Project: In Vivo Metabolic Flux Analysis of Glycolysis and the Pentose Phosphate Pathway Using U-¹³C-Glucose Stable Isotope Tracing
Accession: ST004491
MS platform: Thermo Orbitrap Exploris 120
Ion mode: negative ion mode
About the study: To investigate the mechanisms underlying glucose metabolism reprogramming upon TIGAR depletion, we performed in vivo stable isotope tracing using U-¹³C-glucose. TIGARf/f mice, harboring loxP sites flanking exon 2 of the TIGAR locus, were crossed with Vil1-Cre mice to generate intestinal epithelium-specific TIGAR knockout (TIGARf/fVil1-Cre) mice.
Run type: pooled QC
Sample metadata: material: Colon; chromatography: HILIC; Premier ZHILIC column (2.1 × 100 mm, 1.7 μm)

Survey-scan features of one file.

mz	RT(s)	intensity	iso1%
220.930	274	8.1e4	-
287.073	274	6.6e4	18
277.011	274	4.8e4	-
275.041	274	4.8e4	-
205.018	274	4.3e4	-
226.996	274	2.1e5	8
194.906	274	1.4e5	-
154.947	274	1.0e5	-
157.036	274	8.6e4	-
184.010	274	7.2e4	-
273.942	274	6.0e4	-
255.932	274	5.2e4	-
208.986	274	5.1e4	-
190.963	274	4.4e4	-
343.037	274	4.3e4	33
202.026	275	3.2e5	-
283.029	275	1.3e5	16
172.958	275	7.0e4	-
317.977	275	5.3e4	-
166.984	275	5.0e4	-
377.086	275	4.0e4	-
388.109	275	1.4e5	-
223.020	275	5.1e4	-
196.994	275	4.1e4	-
236.077	276	1.2e5	-
253.009	276	7.7e4	-
391.571	276	6.1e4	58
198.061	276	4.0e4	-
348.087	276	1.8e5	-
163.061	276	1.4e5	-
286.102	276	1.1e5	-
159.030	276	7.0e4	-
328.124	276	6.2e4	-
385.135	276	4.8e4	-
192.981	276	4.5e4	-
175.072	277	2.8e5	-
174.041	277	1.3e5	-
303.049	277	1.1e5	-
272.045	277	7.3e4	-
197.056	277	7.0e4	-
